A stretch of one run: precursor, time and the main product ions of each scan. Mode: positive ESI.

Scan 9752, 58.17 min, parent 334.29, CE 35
280.24 3
298.20 19
316.23 100

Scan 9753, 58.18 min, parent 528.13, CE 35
150.95 2
179.00 5
201.98 4
219.09 31
220.91 34
273.10 3
308.17 4
348.03 100
366.23 3
398.14 3
398.78 11
422.09 8
428.39 6
453.70 3
483.23 2

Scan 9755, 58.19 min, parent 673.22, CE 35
209.04 27
327.42 24
331.22 12
419.33 18
479.21 15
499.09 71
509.21 29
510.59 14
512.96 57
538.17 10
542.13 18
549.05 11
552.64 27
555.42 65
574.36 19
577.60 14
583.21 7
599.82 66
607.06 25
625.63 34
627.05 19
627.92 31
632.24 35
635.84 37
641.40 31
650.84 74
654.51 100
655.37 50
668.47 27
673.58 19

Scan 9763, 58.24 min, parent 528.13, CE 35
150.93 3
179.00 8
202.03 5
219.03 48
220.91 42
308.11 3
325.11 3
330.21 3
348.06 100
366.15 2
398.85 10
413.63 4
422.15 3
428.20 4
453.13 5
454.19 5
510.14 3
518.69 2

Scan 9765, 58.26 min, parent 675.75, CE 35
223.99 19
321.49 17
355.28 47
441.22 23
476.18 17
490.50 9
495.28 19
513.29 49
514.28 19
546.40 18
566.63 37
582.70 14
589.89 39
593.04 18
596.78 14
618.37 30
624.05 43
627.45 19
629.30 39
636.73 25
639.33 73
641.19 37
651.85 70
655.10 46
657.23 100
658.10 48
665.59 45

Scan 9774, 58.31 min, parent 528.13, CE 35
179.05 5
201.91 6
219.06 40
220.87 18
273.06 3
308.15 2
324.96 5
348.10 100
398.73 12
414.19 2
422.10 7
453.04 4
454.14 8
509.97 5

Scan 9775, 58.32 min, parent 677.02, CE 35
320.47 17
337.16 46
392.23 17
404.03 14
480.81 71
515.45 99
529.23 14
561.23 57
586.69 41
587.50 59
591.15 14
602.46 25
614.96 91
616.37 14
619.57 11
622.95 14
626.29 33
632.42 47
657.94 95
659.19 100
660.51 17
667.73 47

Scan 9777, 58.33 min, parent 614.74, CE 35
281.91 13
298.85 46
304.04 64
315.35 17
367.25 53
409.29 20
428.36 37
449.56 44
458.93 54
460.52 15
476.14 25
478.29 62
485.00 71
512.77 15
517.06 45
523.19 67
531.94 58
539.08 28
539.92 68
548.45 44
551.16 14
555.25 37
571.32 35
573.45 60
578.18 49
578.86 22
581.97 43
588.16 35
596.24 75
597.21 100
606.34 67

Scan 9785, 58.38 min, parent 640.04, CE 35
330.87 3
348.21 3
493.00 3
509.86 5
510.89 5
621.94 100

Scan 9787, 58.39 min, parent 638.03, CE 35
188.06 3
209.99 5
234.24 4
242.05 2
251.02 10
266.78 2
283.00 14
314.96 8
321.01 2
331.14 14
339.08 39
344.98 3
347.03 9
378.88 4
380.12 7
412.09 6
425.05 2
443.89 2
454.50 2
459.90 4
475.98 19
491.03 41
496.85 5
507.95 7
508.96 100
546.99 6
548.35 4
554.13 7
558.99 3
562.94 17
567.21 3
605.87 3
606.60 3
620.00 99
629.48 3
637.92 2

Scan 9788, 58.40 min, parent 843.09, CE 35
289.54 11
369.07 23
553.07 24
559.66 83
562.38 25
630.20 16
675.32 8
680.85 15
693.06 27
733.85 32
736.49 100
758.29 32
764.65 35
778.72 64

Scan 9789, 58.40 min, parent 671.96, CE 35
206.87 39
221.22 15
249.22 24
331.41 27
345.07 10
398.25 63
424.07 23
425.69 16
451.18 56
455.49 25
474.91 19
477.30 60
486.39 15
494.99 63
509.57 72
513.35 33
515.93 61
542.98 13
543.78 87
566.69 22
586.04 70
608.77 28
625.56 38
627.16 100
627.83 63
636.18 37
640.07 88
643.91 71
652.81 44
653.53 82
654.35 59
657.69 38
662.14 42

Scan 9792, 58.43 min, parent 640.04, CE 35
347.94 4
492.99 3
509.94 4
511.02 4
621.85 100

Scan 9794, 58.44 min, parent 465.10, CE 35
303.05 100

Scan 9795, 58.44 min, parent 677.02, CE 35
199.14 7
215.91 10
239.21 14
270.21 8
283.84 9
337.95 23
381.54 19
393.19 6
402.13 9
425.34 11
429.55 19
457.71 23
469.00 31
542.17 5
570.87 16
586.69 39
592.70 11
600.38 45
613.18 34
618.87 8
622.19 20
630.09 15
631.21 10
635.89 14
656.71 12
658.51 100
659.92 18

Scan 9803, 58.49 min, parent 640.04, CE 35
348.04 6
492.91 4
509.89 10
621.30 6
621.92 100

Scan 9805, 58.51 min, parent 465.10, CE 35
303.02 100

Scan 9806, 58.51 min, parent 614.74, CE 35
238.04 10
252.23 15
257.89 9
269.69 9
297.23 10
301.89 12
304.07 22
308.87 34
312.05 20
335.00 8
358.47 14
366.91 30
392.44 9
443.40 9
464.58 14
484.87 32
489.27 24
494.19 12
508.06 8
513.22 18
523.94 29
525.21 14
526.92 37
550.16 17
551.09 11
554.57 9
567.72 19
568.80 44
573.77 20
577.23 8
579.06 32
591.03 35
595.94 100
597.07 51
597.86 30
605.71 37

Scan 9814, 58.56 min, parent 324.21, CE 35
212.09 3
268.12 100

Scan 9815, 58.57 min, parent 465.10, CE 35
303.06 100
447.21 2

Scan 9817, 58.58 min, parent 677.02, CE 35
207.21 28
235.80 12
239.20 24
291.21 46
385.28 45
397.04 19
412.06 79
419.14 28
457.18 21
511.32 22
528.28 14
536.69 66
559.07 17
566.77 32
571.29 15
586.17 23
595.54 33
596.25 58
598.56 54
618.75 20
629.21 28
638.20 43
643.11 100
658.19 9
668.00 18

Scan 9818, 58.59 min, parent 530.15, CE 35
161.80 3
170.11 2
178.99 3
201.98 7
219.02 31
222.83 45
273.13 2
308.11 3
330.08 2
347.50 8
348.11 100
350.28 2
382.02 4
400.80 19
422.16 7
454.94 3

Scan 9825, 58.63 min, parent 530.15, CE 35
178.99 6
202.01 5
219.06 30
220.97 2
222.86 36
307.98 3
348.19 100
400.86 11
422.05 11
453.93 4
455.07 2
455.95 2

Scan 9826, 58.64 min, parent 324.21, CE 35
212.15 3
268.14 100

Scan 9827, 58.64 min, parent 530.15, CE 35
150.18 2
179.01 9
201.98 4
202.98 4
219.07 27
220.09 17
222.89 38
223.88 12
254.98 2
308.20 3
308.99 3
317.03 5
331.16 4
348.17 49
349.11 100
367.19 2
369.11 2
399.40 2
401.39 14
402.12 5
422.12 3
423.21 10
437.01 2
455.43 8
456.21 3
457.20 7
513.19 6

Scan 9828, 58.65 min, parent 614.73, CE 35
199.25 21
248.74 43
256.21 11
269.04 28
271.00 21
301.23 17
302.00 40
303.13 28
307.79 26
309.10 13
334.00 67
356.43 12
357.38 60
399.02 11
419.18 45
425.09 25
434.97 11
442.26 16
443.03 100
481.22 14
485.42 12
490.96 20
498.36 13
506.09 36
508.06 31
525.13 13
526.98 44
537.24 22
541.86 22
571.01 41
578.38 14
581.82 45
583.25 27
586.73 22
596.49 85
597.39 43

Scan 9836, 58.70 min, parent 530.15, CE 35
161.97 2
178.92 4
202.01 5
219.06 34
222.79 36
308.14 4
330.14 4
348.05 100
400.74 16
422.03 15
454.20 5
455.08 3

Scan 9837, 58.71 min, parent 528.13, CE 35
179.03 3
202.06 5
219.01 21
220.91 38
273.04 3
307.99 3
330.04 3
348.15 100
398.73 6
422.08 11
454.09 6
510.22 3

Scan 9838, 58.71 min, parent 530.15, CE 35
162.96 4
168.70 2
178.99 11
202.09 3
202.98 5
219.08 41
220.01 43
220.84 2
222.83 38
223.92 36
247.01 2
254.17 2
273.59 5
304.21 3
308.29 7
309.08 6
316.74 6
330.00 7
331.16 4
348.09 78
349.15 100
351.24 3
394.29 2
400.78 5
401.83 23
422.53 10
423.25 7
441.06 6
455.09 12
455.92 3
468.28 2
484.58 2
495.20 3
503.48 5
513.40 8
521.20 4

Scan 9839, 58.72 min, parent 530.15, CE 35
161.96 5
169.99 3
172.12 3
178.84 13
181.27 2
201.99 11
219.00 38
220.27 8
221.07 24
222.92 16
224.40 21
225.06 23
272.96 3
275.12 2
282.31 3
308.02 3
309.41 3
310.24 2
318.93 3
348.17 100
349.25 19
350.15 33
402.94 21
422.19 8
424.09 14
442.13 3
453.97 2
456.17 5
457.06 3
468.51 2
509.28 2
514.22 15
515.21 2

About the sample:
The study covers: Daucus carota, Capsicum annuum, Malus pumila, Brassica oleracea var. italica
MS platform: LTQ-FT (Thermo Fisher Scientific)
Sample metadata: isolate: KDRI2022_SE62_KP012; tissue: peeled bulb; organism: Allium cepa
Dataset: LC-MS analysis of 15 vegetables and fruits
